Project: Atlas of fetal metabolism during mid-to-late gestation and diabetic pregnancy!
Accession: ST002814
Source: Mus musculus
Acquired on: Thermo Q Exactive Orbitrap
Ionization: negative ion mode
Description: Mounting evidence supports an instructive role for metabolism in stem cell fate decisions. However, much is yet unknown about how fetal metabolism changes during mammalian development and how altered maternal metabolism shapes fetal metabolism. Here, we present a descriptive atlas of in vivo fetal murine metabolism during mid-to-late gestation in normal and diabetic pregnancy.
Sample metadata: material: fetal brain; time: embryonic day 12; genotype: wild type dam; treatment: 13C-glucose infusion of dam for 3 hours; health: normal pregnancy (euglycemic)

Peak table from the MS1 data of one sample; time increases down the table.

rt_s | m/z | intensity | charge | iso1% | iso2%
442 | 190.0336 | 1.9e5 | - | - | -
442 | 793.1654 | 1.6e5 | 1 | 36 | -
442 | 123.9699 | 1.5e5 | - | - | -
442 | 145.0792 | 1.3e5 | - | - | -
442 | 88.0477 | 1.3e5 | - | - | -
442 | 636.1703 | 1.3e5 | - | - | -
442 | 386.1435 | 1.2e5 | - | - | -
442 | 365.0331 | 1.1e5 | - | - | -
442 | 319.0758 | 1.1e5 | - | - | -
442 | 261.1296 | 1.0e5 | - | - | -
442 | 152.0419 | 1.0e5 | - | - | -
442 | 278.9963 | 9.9e4 | - | - | -
442 | 123.9664 | 9.3e4 | - | - | -
442 | 238.0182 | 7.7e4 | - | - | -
442 | 761.1840 | 7.4e4 | - | - | -
442 | 369.0910 | 6.9e4 | - | - | -
442 | 380.0885 | 5.7e4 | - | - | -
442 | 341.1472 | 5.2e4 | - | - | -
442 | 310.1232 | 4.8e4 | - | - | -
442 | 321.0434 | 4.1e4 | - | - | -
442 | 362.0748 | 3.1e4 | - | - | -
442 | 88.0021 | 2.5e4 | - | - | -
445 | 511.1564 | 2.1e5 | - | - | -
445 | 337.0865 | 1.8e5 | - | - | -
445 | 73.5675 | 1.3e5 | - | - | -
445 | 667.1134 | 1.3e5 | 1 | 26 | -
445 | 113.0223 | 1.0e5 | - | - | -
445 | 349.0387 | 9.6e4 | - | - | -
445 | 378.0695 | 9.4e4 | - | - | -
445 | 886.1975 | 6.6e4 | - | - | -
445 | 175.0551 | 6.1e4 | - | - | -
445 | 413.1531 | 5.2e4 | - | - | -
445 | 253.0547 | 4.6e4 | - | - | -
445 | 305.0604 | 4.6e4 | - | - | -
445 | 282.0265 | 4.5e4 | - | - | -
445 | 125.0159 | 4.3e4 | - | - | -
445 | 228.0791 | 3.5e4 | - | - | -
445 | 158.1246 | 3.4e4 | - | - | -
445 | 191.0541 | 3.0e4 | - | - | -
445 | 278.2467 | 2.7e4 | - | - | -
445 | 256.0588 | 2.4e4 | - | - | -
448 | 383.0435 | 1.5e5 | - | - | -
448 | 241.0097 | 1.5e5 | 1 | 23 | -
448 | 145.0401 | 1.2e5 | - | - | -
448 | 350.0463 | 1.2e5 | - | - | -
448 | 145.0539 | 1.1e5 | - | - | -
448 | 121.0387 | 1.0e5 | - | - | -
448 | 253.0001 | 9.4e4 | - | - | -
448 | 167.0414 | 8.1e4 | - | - | -
448 | 175.0508 | 7.1e4 | - | - | -
448 | 323.0706 | 7.0e4 | - | - | -
448 | 195.0395 | 5.7e4 | - | - | -
448 | 366.0646 | 5.0e4 | - | - | -
448 | 399.0920 | 5.0e4 | - | - | -
448 | 808.1655 | 4.9e4 | - | - | -
448 | 401.0538 | 4.5e4 | - | - | -
448 | 175.0589 | 3.6e4 | - | - | -
448 | 429.1481 | 3.5e4 | - | - | -
448 | 543.0589 | 3.2e4 | - | - | -
448 | 73.6789 | 3.0e4 | - | - | -
448 | 95.0231 | 2.8e4 | - | - | -
448 | 131.0275 | 2.4e4 | - | - | -
451 | 188.1017 | 1.7e5 | - | - | -
451 | 365.1324 | 9.9e4 | - | - | -
451 | 292.0563 | 8.9e4 | - | - | -
451 | 341.0485 | 7.5e4 | - | - | -
451 | 130.9984 | 6.3e4 | - | - | -
451 | 325.1225 | 6.2e4 | - | - | -
451 | 383.0969 | 5.9e4 | - | - | -
451 | 279.0747 | 5.8e4 | - | - | -
451 | 173.0432 | 4.5e4 | - | - | -
451 | 527.0841 | 3.9e4 | - | - | -
451 | 432.1253 | 3.3e4 | - | - | -
451 | 771.1151 | 2.9e4 | - | - | -
451 | 109.0387 | 2.9e4 | - | - | -
451 | 356.9730 | 2.8e4 | - | - | -
454 | 221.0748 | 1.9e5 | - | - | -
454 | 220.0715 | 1.7e5 | - | - | -
454 | 471.1010 | 1.4e5 | - | - | -
454 | 321.1276 | 8.4e4 | - | - | -
454 | 182.9534 | 6.9e4 | - | - | -
454 | 394.0960 | 5.9e4 | - | - | -
454 | 222.0783 | 5.5e4 | - | - | -
454 | 382.5474 | 4.9e4 | - | - | -
454 | 295.0914 | 4.1e4 | - | - | -
454 | 122.0308 | 3.8e4 | - | - | -
454 | 94.9896 | 2.5e4 | - | - | -
458 | 322.0754 | 2.1e5 | 1 | 32 | 28
458 | 219.0681 | 1.9e5 | - | - | -
458 | 175.0318 | 1.4e5 | - | - | -
458 | 293.0404 | 1.1e5 | - | - | -
458 | 271.0585 | 1.0e5 | - | - | -
458 | 217.0809 | 8.7e4 | - | - | -
458 | 328.0558 | 8.5e4 | - | - | -
458 | 196.0265 | 7.1e4 | - | - | -
458 | 766.1014 | 5.5e4 | - | - | -
458 | 337.0752 | 4.6e4 | - | - | -
458 | 290.0712 | 4.5e4 | - | - | -
458 | 331.0694 | 2.7e4 | - | - | -
458 | 213.0760 | 2.5e4 | - | - | -
461 | 146.0227 | 2.1e5 | - | - | -
461 | 264.1069 | 1.6e5 | - | - | -
461 | 147.0407 | 1.5e5 | - | - | -
461 | 289.0682 | 1.3e5 | - | - | -
461 | 340.0766 | 1.1e5 | - | - | -
461 | 313.1259 | 9.6e4 | - | - | -
461 | 390.0776 | 9.5e4 | - | - | -
461 | 328.1254 | 9.3e4 | - | - | -
461 | 291.0752 | 7.7e4 | - | - | -
461 | 521.1277 | 7.6e4 | - | - | -
461 | 614.1525 | 7.4e4 | - | - | -
461 | 324.0911 | 7.0e4 | - | - | -
461 | 193.0334 | 5.5e4 | - | - | -
461 | 454.1232 | 5.2e4 | - | - | -
461 | 326.1065 | 4.2e4 | - | - | -
461 | 76.5186 | 2.8e4 | - | - | -
463 | 119.0329 | 1.9e5 | - | - | -
463 | 263.0072 | 1.9e5 | - | - | -
463 | 307.1123 | 1.7e5 | - | - | -
463 | 151.0603 | 1.7e5 | - | - | -
463 | 444.1686 | 1.2e5 | - | - | -
463 | 306.0925 | 9.9e4 | - | - | -
463 | 272.0869 | 8.9e4 | - | - | -
463 | 315.0783 | 8.9e4 | - | - | -
463 | 306.0152 | 8.4e4 | - | - | -
463 | 317.0851 | 7.9e4 | - | - | -
463 | 276.1081 | 6.8e4 | - | - | -
463 | 306.0885 | 6.2e4 | - | - | -
463 | 173.0545 | 5.3e4 | - | - | -
463 | 302.0968 | 5.2e4 | - | - | -
463 | 170.0439 | 4.9e4 | - | - | -
463 | 386.1269 | 4.9e4 | - | - | -
463 | 144.0645 | 4.5e4 | - | - | -
463 | 316.0816 | 4.3e4 | - | - | -
463 | 294.0725 | 3.9e4 | - | - | -
463 | 182.9778 | 3.5e4 | - | - | -
463 | 192.0679 | 3.4e4 | - | - | -
463 | 147.0713 | 2.6e4 | - | - | -
466 | 96.9577 | 1.8e5 | - | - | -
466 | 146.0579 | 1.2e5 | - | - | -
466 | 292.0655 | 9.8e4 | - | - | -
466 | 166.0156 | 8.2e4 | - | - | -
466 | 144.0043 | 7.8e4 | - | - | -
466 | 96.9641 | 7.7e4 | - | - | -
466 | 295.1031 | 7.7e4 | - | - | -
466 | 341.1060 | 7.2e4 | - | - | -
466 | 244.1022 | 7.1e4 | - | - | -
466 | 214.0118 | 6.1e4 | - | - | -
466 | 218.0285 | 6.1e4 | - | - | -
466 | 146.0893 | 6.1e4 | - | - | -
466 | 96.9420 | 5.8e4 | - | - | -
466 | 146.9995 | 5.1e4 | - | - | -
466 | 357.1309 | 4.6e4 | - | - | -
466 | 637.1877 | 4.2e4 | - | - | -
466 | 148.0022 | 4.1e4 | - | - | -
466 | 314.1097 | 3.8e4 | - | - | -
466 | 359.1658 | 3.7e4 | - | - | -
466 | 148.0749 | 3.5e4 | - | - | -
466 | 186.0235 | 3.4e4 | - | - | -
466 | 302.0525 | 3.0e4 | - | - | -
466 | 189.0384 | 2.9e4 | - | - | -
466 | 281.2463 | 2.6e4 | - | - | -
466 | 140.0095 | 2.3e4 | - | - | -
470 | 96.9769 | 1.8e5 | - | - | -
470 | 293.0969 | 1.4e5 | - | - | -
470 | 151.9999 | 1.4e5 | - | - | -
470 | 147.0525 | 1.2e5 | - | - | -
470 | 361.0987 | 1.2e5 | - | - | -
470 | 200.0542 | 9.3e4 | - | - | -
470 | 469.1222 | 6.8e4 | - | - | -
470 | 294.0999 | 6.8e4 | - | - | -
470 | 169.0289 | 6.7e4 | - | - | -
470 | 107.0434 | 5.3e4 | - | - | -
470 | 148.0410 | 3.9e4 | - | - | -
470 | 301.1129 | 3.8e4 | - | - | -
470 | 329.0278 | 3.5e4 | - | - | -
470 | 296.1062 | 3.4e4 | - | - | -
470 | 201.0577 | 3.2e4 | - | - | -
470 | 99.0431 | 2.7e4 | - | - | -
470 | 117.0536 | 2.7e4 | - | - | -
470 | 86.0228 | 2.3e4 | - | - | -
470 | 152.0332 | 2.2e4 | - | - | -
473 | 244.0131 | 2.1e5 | - | - | -
473 | 659.2258 | 2.1e5 | - | - | -
473 | 660.2291 | 1.5e5 | - | - | -
473 | 695.2388 | 1.3e5 | 1 | 47 | 49
473 | 661.2327 | 1.2e5 | 1 | 63 | 35
473 | 478.1676 | 9.0e4 | 1 | 40 | 28
473 | 842.2915 | 8.7e4 | 1 | 59 | 90
473 | 244.0287 | 8.4e4 | - | - | -
473 | 204.0493 | 8.4e4 | - | - | -
473 | 96.9746 | 8.3e4 | - | - | -
473 | 244.0819 | 8.0e4 | - | - | -
473 | 96.9607 | 8.0e4 | - | - | -
473 | 105.0641 | 7.5e4 | - | - | -
473 | 351.0910 | 7.3e4 | - | - | -
473 | 544.1634 | 7.2e4 | - | - | -
473 | 170.0322 | 6.8e4 | - | - | -
473 | 337.1257 | 6.3e4 | - | - | -
473 | 182.0823 | 6.3e4 | - | - | -
